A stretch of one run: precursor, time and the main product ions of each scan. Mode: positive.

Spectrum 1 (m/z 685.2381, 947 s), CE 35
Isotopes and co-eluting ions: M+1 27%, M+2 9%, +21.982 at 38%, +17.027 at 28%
ms2 <- data.frame(masses = c(300.8474, 325.2391, 495.0533, 567.4919, 589.0761, 597.9831, 627.8676, 641.1048, 650.9279),
  heights = c(67, 21, 64, 53, 100, 75, 32, 52, 51))

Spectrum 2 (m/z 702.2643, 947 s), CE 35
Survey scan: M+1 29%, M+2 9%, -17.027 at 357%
ms2 <- data.frame(masses = c(408.4723, 464.5200, 605.0840, 623.2920),
  heights = c(100, 75, 59, 37))

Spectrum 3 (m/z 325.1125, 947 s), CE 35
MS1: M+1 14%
ms2 <- data.frame(masses = c(162.9616, 268.1412, 269.1740, 288.9186),
  heights = c(11, 100, 72, 8))

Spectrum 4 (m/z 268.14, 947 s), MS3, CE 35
ms2 <- data.frame(masses = c(212.0972, 252.1152),
  heights = c(100, 8))

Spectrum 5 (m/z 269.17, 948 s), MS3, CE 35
ms2 <- data.frame(masses = c(212.0189, 213.0709, 253.1301),
  heights = c(31, 100, 4))

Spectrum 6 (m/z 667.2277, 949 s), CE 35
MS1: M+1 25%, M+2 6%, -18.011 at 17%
ms2 <- data.frame(masses = c(240.2435, 309.3475, 325.0904, 342.8897, 451.3083, 487.0714, 569.1265, 648.7756, 649.3839),
  heights = c(4, 7, 16, 23, 19, 100, 30, 52, 17))

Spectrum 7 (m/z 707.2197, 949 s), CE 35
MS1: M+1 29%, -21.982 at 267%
ms2 <- data.frame(masses = c(365.1697, 366.2342),
  heights = c(100, 96))

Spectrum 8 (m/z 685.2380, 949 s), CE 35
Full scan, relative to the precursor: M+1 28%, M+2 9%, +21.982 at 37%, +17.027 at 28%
ms2 <- data.frame(masses = c(344.0649, 344.8478, 466.4141, 488.4899, 489.2939, 524.0224, 589.1303, 622.9143, 649.2613, 651.0602, 668.8928),
  heights = c(53, 100, 14, 60, 28, 27, 65, 55, 17, 39, 86))

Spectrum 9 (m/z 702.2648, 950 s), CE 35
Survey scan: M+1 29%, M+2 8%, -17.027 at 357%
ms2 <- data.frame(masses = c(289.8466, 667.9117),
  heights = c(36, 100))

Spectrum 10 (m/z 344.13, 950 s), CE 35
ms2 <- data.frame(masses = c(162.8827, 164.0071, 180.8296, 181.8927, 325.9229),
  heights = c(5, 12, 7, 5, 100))

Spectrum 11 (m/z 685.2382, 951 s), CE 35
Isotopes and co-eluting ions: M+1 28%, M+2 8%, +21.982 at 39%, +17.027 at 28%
ms2 <- data.frame(masses = c(324.9074, 342.9069, 358.3031, 419.3818, 468.7953, 486.4772, 487.1140, 505.2564, 649.0361, 665.9658, 667.0463),
  heights = c(36, 68, 4, 5, 7, 5, 5, 12, 19, 10, 100))

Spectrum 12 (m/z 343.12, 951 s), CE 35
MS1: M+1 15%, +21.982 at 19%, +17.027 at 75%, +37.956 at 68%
ms2 <- data.frame(masses = c(162.8254, 270.9907, 324.9531),
  heights = c(13, 5, 100))

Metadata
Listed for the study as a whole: food metagenome, blank sample
Instrument: LTQ-FT (Thermo Fisher Scientific)
Sample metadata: food: Liquid milk; organism: food metagenome
Dataset: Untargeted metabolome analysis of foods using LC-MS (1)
